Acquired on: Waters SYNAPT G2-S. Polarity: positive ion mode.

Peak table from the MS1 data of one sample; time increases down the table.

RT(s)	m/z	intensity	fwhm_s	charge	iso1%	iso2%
561	473.306	1.3e3	5	-	-	-
561	732.509	1.3e3	31	1	34	-
561	411.394	1.0e3	5	-	-	-
561	709.506	6.7e2	13	-	-	-
561	601.425	6.5e2	6	-	-	-
561	747.546	3.8e2	14	-	-	-
562	794.635	1.2e3	12	-	-	-
562	658.512	7.1e2	22	-	-	-
562	133.087	7.1e2	12	-	-	-
562	733.536	6.0e2	33	-	-	-
562	738.572	6.0e2	31	-	-	-
562	150.113	3.9e2	34	-	-	-
563	458.472	1.0e3	6	-	-	-
563	841.581	5.7e2	25	1	81	-
563	565.314	3.9e2	8	-	-	-
563	827.629	3.8e2	23	-	-	-
564	691.491	6.9e2	13	-	-	-
564	469.350	5.2e2	8	1	49	-
564	172.095	4.0e2	47	-	-	-
565	904.692	1.7e3	6	-	-	-
565	821.653	1.2e3	20	1	44	-
565	600.470	5.7e2	17	-	-	-
565	758.565	5.6e2	10	-	-	-
565	654.602	4.9e2	13	-	-	-
565	759.573	4.6e2	13	1	78	-
565	681.579	3.6e2	14	-	-	-
566	820.650	2.7e3	27	1	24	19
566	355.284	2.6e3	5	-	-	-
566	544.459	2.1e3	5	-	-	-
566	521.380	2.0e3	16	1	29	-
566	516.427	2.0e3	5	-	-	-
566	776.621	1.8e3	10	-	-	-
566	327.254	1.7e3	5	-	-	-
566	493.350	1.3e3	8	-	-	-
566	401.238	1.1e3	138	-	-	-
566	660.469	1.0e3	9	-	-	-
566	383.317	9.2e2	10	-	-	-
566	393.240	9.1e2	5	-	-	-
566	670.511	9.1e2	6	-	-	-
566	792.588	8.6e2	6	-	-	-
566	236.167	8.5e2	9	-	-	-
566	813.636	8.2e2	17	1	47	-
566	818.361	8.0e2	8	-	-	-
566	550.342	7.9e2	38	-	-	-
566	663.454	7.7e2	15	-	-	-
566	839.287	5.5e2	11	1	61	-
566	761.608	4.7e2	19	-	-	-
566	815.604	4.6e2	11	-	-	-
566	605.388	4.1e2	7	-	-	-
566	797.664	4.0e2	13	-	-	-
566	218.156	3.7e2	24	-	-	-
566	698.592	3.6e2	7	-	-	-
567	133.064	6.7e2	17	-	-	-
567	677.510	6.7e2	11	-	-	-
567	797.554	6.5e2	12	1	66	-
567	484.254	5.3e2	6	-	-	-
567	777.539	4.4e2	16	-	-	-
567	593.364	4.2e2	5	-	-	-
567	661.537	4.1e2	28	-	-	-
567	684.576	3.9e2	7	-	-	-
567	877.653	3.8e2	7	-	-	-
568	826.624	6.2e2	12	1	44	-
568	811.588	3.8e2	8	-	-	-
569	283.263	1.5e3	7	1	20	-
569	523.360	1.2e3	7	-	-	-
569	818.616	1.0e3	4	-	-	-
569	812.574	7.7e2	9	-	-	-
569	908.706	7.5e2	26	-	-	-
569	538.431	7.4e2	5	-	-	-
569	483.369	6.9e2	5	-	-	-
569	733.570	6.6e2	9	-	-	-
569	665.502	6.3e2	6	-	-	-
569	818.630	6.2e2	9	1	71	-
569	550.413	6.0e2	13	-	-	-
569	593.416	5.9e2	8	-	-	-
569	703.546	5.1e2	55	-	-	-
569	512.377	5.0e2	27	-	-	-
569	863.641	4.6e2	10	-	-	-
569	469.328	4.4e2	51	-	-	-
569	551.348	4.3e2	14	-	-	-
570	774.592	1.7e3	6	-	-	-
570	465.319	1.0e3	9	-	-	-
570	839.291	7.7e2	5	1	43	-
570	768.548	7.3e2	7	-	-	-
570	776.632	7.1e2	8	-	-	-
570	425.323	3.6e2	14	-	-	-
570	839.653	3.6e2	15	-	-	-
572	730.567	2.6e3	5	1	57	-
572	481.293	9.0e2	10	-	-	-
572	795.637	5.9e2	29	-	-	-
572	761.597	4.3e2	8	-	-	-
572	724.516	3.9e2	9	-	-	-
573	686.542	3.0e3	4	1	41	-
573	284.295	1.6e3	6	-	-	-
573	771.537	5.5e2	9	-	-	-
573	865.688	5.3e2	8	1	45	-
573	680.498	5.2e2	7	-	-	-
573	636.468	4.7e2	11	-	-	-
573	787.620	4.0e2	30	-	-	-
573	870.658	3.6e2	8	-	-	-
574	642.515	3.8e3	4	1	43	-
574	301.075	6.5e2	7	-	-	-
574	782.589	5.8e2	6	-	-	-
574	734.535	4.8e2	14	-	-	-
574	733.550	3.8e2	5	-	-	-
575	598.489	4.2e3	4	1	33	-
575	733.519	1.0e3	6	-	-	-
575	750.608	7.9e2	12	1	56	-
575	523.598	4.4e2	13	-	-	-
575	579.332	4.3e2	10	-	-	-
575	411.396	4.0e2	10	-	-	-
575	379.193	4.0e2	85	-	-	-
576	510.437	4.5e3	3	-	-	-
576	554.462	3.7e3	4	-	-	-
576	385.235	1.4e3	4	-	-	-
576	962.736	1.3e3	4	1	51	-
576	429.284	4.0e2	33	-	-	-
576	482.372	3.5e2	10	-	-	-
577	405.357	3.4e3	4	-	-	-
577	449.383	2.4e3	5	-	-	-
577	466.410	2.1e3	3	-	-	-
577	689.492	9.9e2	5	-	-	-
577	151.097	8.7e2	5	-	-	-
577	689.480	8.0e2	16	-	-	-
577	399.286	5.4e2	5	-	-	-
577	717.505	4.4e2	14	-	-	-
577	649.476	3.6e2	11	-	-	-
578	771.556	5.5e2	24	-	-	-
578	507.320	4.6e2	28	-	-	-
578	628.503	4.2e2	12	-	-	-
579	645.465	2.4e3	6	-	-	-
579	781.578	4.7e2	16	-	-	-
580	601.437	2.9e3	5	-	-	-
580	645.461	1.1e3	38	-	-	-
580	770.566	7.0e2	9	-	-	-
580	821.650	6.1e2	16	-	-	-
580	738.565	5.9e2	7	-	-	-
580	737.552	5.4e2	26	-	-	-
581	579.426	2.2e3	6	-	-	-
581	753.535	4.9e2	16	-	-	-
581	674.481	4.8e2	11	-	-	-
582	557.410	2.5e3	5	-	-	-
582	777.627	1.0e3	9	-	-	-
582	392.313	1.0e3	4	-	-	-
582	566.388	1.0e3	13	-	-	-
582	732.596	7.0e2	26	-	-	-
582	539.381	6.6e2	7	-	-	-
582	703.488	5.8e2	31	-	-	-
582	714.586	5.5e2	27	-	-	-
582	408.287	5.3e2	6	-	-	-
582	556.438	4.4e2	20	-	-	-
584	513.386	1.3e3	4	-	-	-
584	578.660	9.9e2	19	-	-	-
584	325.213	6.2e2	12	-	-	-
584	577.338	5.9e2	14	-	-	-
584	753.524	4.7e2	12	-	-	-
584	607.359	4.6e2	8	-	-	-
585	425.410	1.7e3	7	1	29	-
585	491.373	8.5e2	3	-	-	-
585	739.571	3.6e2	12	-	-	-
586	368.425	5.7e3	6	1	30	5
586	483.364	5.8e2	11	-	-	-
586	826.619	4.9e2	18	-	-	-
587	510.891	1.1e3	6	2	62	-
587	728.552	7.9e2	11	-	-	-
587	877.657	6.5e2	8	-	-	-
587	816.602	5.6e2	9	-	-	-
587	489.293	4.9e2	11	-	-	-
587	510.327	4.6e2	74	-	-	-
588	688.484	1.8e3	62	-	-	-
588	519.404	1.3e3	7	2	65	-
588	832.637	1.1e3	3	-	-	-
588	772.578	7.5e2	6	1	63	-
588	688.508	6.9e2	4	-	-	-
588	1020.784	4.7e2	6	-	-	-
588	468.390	3.8e2	36	-	-	-
588	909.704	3.8e2	27	-	-	-
588	814.637	3.6e2	11	-	-	-
589	640.498	5.9e2	12	-	-	-
589	715.590	4.7e2	22	-	-	-
589	794.633	4.0e2	7	-	-	-
590	788.607	1.5e3	4	1	58	-
590	684.524	7.9e2	14	1	43	-
590	577.371	5.5e2	17	-	-	-
590	729.556	4.1e2	12	1	68	-
590	593.423	3.8e2	8	-	-	-
590	661.425	3.7e2	8	-	-	-
591	744.583	1.4e3	5	1	51	24
591	593.344	1.3e3	7	-	-	-
591	776.534	5.9e2	56	-	-	-
591	706.510	5.2e2	14	-	-	-
591	787.618	4.9e2	14	-	-	-
591	785.568	4.5e2	31	-	-	-
591	614.485	4.3e2	27	-	-	-
591	744.554	3.8e2	14	-	-	-
591	661.435	3.7e2	8	-	-	-
592	700.558	2.1e3	4	-	-	-
592	838.635	5.1e2	27	-	-	-
592	747.552	4.5e2	16	-	-	-
593	656.530	2.3e3	4	-	-	-
593	356.353	8.3e2	3	-	-	-
593	723.543	4.4e2	15	-	-	-
593	534.312	3.9e2	8	-	-	-
594	612.504	2.4e3	4	-	-	-
594	696.649	2.0e3	17	-	-	-
594	406.330	1.0e3	4	1	44	-
594	495.308	7.4e2	14	-	-	-
594	486.501	5.5e2	4	-	-	-
594	703.496	5.4e2	19	-	-	-
594	1008.795	5.2e2	24	-	-	-
594	677.514	5.2e2	18	-	-	-
595	524.450	2.1e3	8	-	-	-
595	568.478	2.1e3	4	-	-	-
595	507.365	7.6e2	6	-	-	-
595	523.340	6.7e2	5	-	-	-
595	421.350	5.4e2	9	-	-	-
595	733.509	5.3e2	28	-	-	-
595	551.337	5.1e2	21	-	-	-
595	795.611	5.0e2	16	-	-	-
595	693.526	4.9e2	24	-	-	-
595	694.544	4.0e2	38	-	-	-
596	419.373	2.5e3	6	-	-	-
596	533.309	9.2e2	40	-	-	-
596	811.585	6.2e2	15	-	-	-
596	759.557	3.9e2	10	-	-	-
597	782.596	6.3e2	23	-	-	-
597	533.385	5.4e2	7	-	-	-
597	418.264	3.8e2	18	-	-	-
599	445.264	9.0e2	119	-	-	-
599	129.055	9.0e2	8	-	-	-
599	785.578	7.7e2	6	-	-	-
599	697.652	7.6e2	16	1	44	-
599	782.600	7.1e2	11	-	-	-
599	439.426	7.0e2	8	-	-	-
599	423.220	5.1e2	7	-	-	-
599	479.334	4.1e2	11	-	-	-
599	1009.795	3.9e2	20	-	-	-
599	440.428	3.6e2	5	-	-	-
600	548.426	2.3e3	7	2	52	-
600	539.913	8.9e2	7	2	89	-
601	787.597	6.7e2	7	-	-	-
601	777.548	3.9e2	12	-	-	-
602	813.639	7.8e2	4	-	-	-
602	516.426	7.8e2	10	-	-	-
602	522.383	5.0e2	21	-	-	-
602	792.705	4.7e2	36	-	-	-
602	769.595	4.7e2	6	-	-	-
602	414.431	4.7e2	7	-	-	-
602	797.622	4.6e2	18	-	-	-
602	550.420	4.3e2	7	-	-	-
602	761.599	4.3e2	8	-	-	-
602	734.538	4.2e2	20	-	-	-
602	701.518	4.2e2	15	-	-	-
602	871.733	4.0e2	14	-	-	-
602	488.396	4.0e2	11	-	-	-
602	797.662	3.9e2	29	-	-	-
602	435.198	3.9e2	59	-	-	-
602	748.559	3.8e2	8	-	-	-
602	661.502	3.7e2	22	-	-	-
602	771.561	3.6e2	35	-	-	-
603	565.386	2.1e3	23	-	-	-
603	538.357	1.0e3	13	-	-	-
603	493.349	9.7e2	20	1	47	-
603	720.526	7.1e2	24	-	-	-
603	689.533	6.9e2	11	-	-	-
603	814.598	6.8e2	24	1	60	-
603	813.597	6.1e2	15	-	-	-
603	823.314	5.7e2	7	-	-	-
603	703.546	5.6e2	14	1	55	-
603	593.419	5.4e2	18	-	-	-
603	761.605	4.9e2	43	-	-	-
603	783.602	4.4e2	24	-	-	-
603	684.575	3.8e2	19	-	-	-
604	705.505	8.6e2	24	1	67	-
604	654.515	6.0e2	4	-	-	-
604	691.491	5.2e2	27	-	-	-
604	787.627	4.5e2	9	-	-	-
605	621.361	6.6e2	22	-	-	-
605	402.354	4.7e2	13	-	-	-
605	787.572	4.3e2	13	-	-	-
605	827.629	4.1e2	28	-	-	-
606	311.294	1.0e3	9	1	20	-
606	308.207	4.9e2	35	-	-	-
606	577.342	4.5e2	6	-	-	-
606	614.474	4.4e2	6	-	-	-
606	864.668	3.9e2	19	-	-	-
607	621.376	9.8e2	8	-	-	-
607	605.401	8.4e2	6	-	-	-
607	489.293	4.6e2	9	-	-	-
607	658.510	4.1e2	47	-	-	-
607	748.548	4.0e2	11	-	-	-
607	659.411	3.7e2	22	-	-	-
607	189.114	3.6e2	24	-	-	-
609	427.280	5.2e2	10	-	-	-
609	593.406	4.7e2	8	-	-	-
610	666.637	5.9e2	24	-	-	-
610	443.254	5.5e2	12	-	-	-
610	614.485	4.7e2	61	-	-	-
610	776.628	4.4e2	10	-	-	-
610	839.290	3.8e2	9	-	-	-
611	173.079	6.0e2	17	-	-	-
611	351.017	4.9e2	20	-	-	-
611	733.567	4.0e2	4	-	-	-
611	490.212	3.7e2	96	-	-	-
612	338.342	2.9e3	5	-	-	-
612	583.403	4.2e2	67	-	-	-
612	677.480	4.1e2	17	-	-	-
612	675.516	4.1e2	28	-	-	-
612	731.518	3.6e2	14	-	-	-
613	577.446	3.1e3	10	2	58	-
613	568.931	7.6e2	7	2	53	-
613	782.590	6.0e2	13	-	-	-
613	469.329	5.0e2	7	-	-	-
613	561.361	4.3e2	17	-	-	-
613	335.125	4.0e2	15	-	-	-
613	747.560	3.6e2	30	-	-	-
615	445.267	7.8e2	8	-	-	-
615	666.643	6.5e2	13	-	-	-
615	677.470	4.7e2	20	-	-	-
615	701.533	4.6e2	11	-	-	-
615	665.388	4.6e2	11	-	-	-
615	683.516	4.3e2	8	-	-	-
615	584.613	4.3e2	12	-	-	-
615	512.415	3.9e2	27	-	-	-
615	733.521	3.7e2	9	-	-	-
615	340.082	3.7e2	9	-	-	-
615	839.659	3.5e2	30	-	-	-
616	473.399	2.5e3	7	1	32	-
616	747.542	7.8e2	8	1	39	-
616	485.302	4.5e2	30	-	-	-
616	702.531	4.4e2	18	-	-	-
616	635.388	3.8e2	13	-	-	-
616	788.608	3.7e2	10	-	-	-
616	790.585	3.7e2	11	-	-	-
617	511.354	1.8e3	8	1	38	-
617	149.074	4.8e2	41	-	-	-
617	271.060	4.6e2	37	-	-	-
617	781.583	4.0e2	11	-	-	-
618	701.437	7.8e2	5	-	-	-
618	658.521	4.9e2	7	-	-	-
618	490.425	4.6e2	9	-	-	-
618	686.468	4.4e2	5	-	-	-
618	436.035	3.9e2	16	-	-	-
619	703.505	1.9e3	4	2	77	-
620	681.493	2.4e3	4	2	63	-
620	483.221	5.0e2	7	-	-	-
620	701.523	4.2e2	6	-	-	-
620	325.211	4.0e2	5	-	-	-
621	659.480	3.4e3	4	2	58	-
622	637.467	4.7e3	4	2	67	-
622	420.345	2.2e3	4	-	-	-
622	459.276	1.0e3	5	-	-	-
622	489.292	7.6e2	5	-	-	-
622	875.578	5.5e2	11	-	-	-
623	615.454	5.5e3	4	2	48	-
623	859.605	1.6e3	13	1	60	-
623	523.338	5.8e2	8	-	-	-
623	345.040	5.7e2	48	-	-	-
623	761.569	5.1e2	30	-	-	-
623	820.561	3.9e2	46	-	-	-
624	593.441	4.8e3	5	2	67	-
624	507.366	5.6e2	7	-	-	-
624	500.909	5.2e2	30	-	-	-
624	544.454	4.9e2	8	-	-	-
624	446.978	4.9e2	54	-	-	-
624	495.355	4.8e2	7	-	-	-
624	783.605	4.3e2	19	-	-	-
624	301.074	4.0e2	19	-	-	-
625	459.270	1.2e3	6	1	30	-
625	562.915	7.9e2	4	2	57	-
625	439.193	6.1e2	13	-	-	-
625	700.571	5.7e2	19	-	-	-
626	571.428	4.4e3	4	2	57	-
626	361.014	5.4e2	34	-	-	-
626	418.264	3.7e2	25	-	-	-
626	575.101	3.6e2	23	-	-	-
627	549.415	4.1e3	4	2	61	-
627	541.404	8.2e2	4	-	-	-
627	462.290	7.3e2	138	-	-	-
627	649.411	7.2e2	8	-	-	-
627	1046.752	5.5e2	9	-	-	-
627	566.384	4.4e2	8	-	-	-
627	605.391	3.6e2	17	-	-	-
628	527.402	3.5e3	5	-	-	-
628	606.467	3.4e3	7	2	61	-
628	340.084	6.9e2	43	-	-	-
628	597.952	3.9e2	5	2	85	-
628	839.287	3.7e2	19	-	-	-
629	505.389	1.9e3	4	2	51	-
629	496.875	1.1e3	4	-	-	-
629	468.961	4.8e2	19	-	-	-
629	663.455	4.3e2	11	-	-	-
631	420.041	1.3e3	35	1	19	-
631	483.372	1.0e3	5	-	-	-
631	948.717	9.8e2	5	-	-	-
631	419.314	9.5e2	16	-	-	-
631	462.953	6.8e2	14	-	-	-
631	864.681	5.2e2	30	-	-	-
631	149.023	4.9e2	11	-	-	-
631	424.997	4.1e2	18	-	-	-
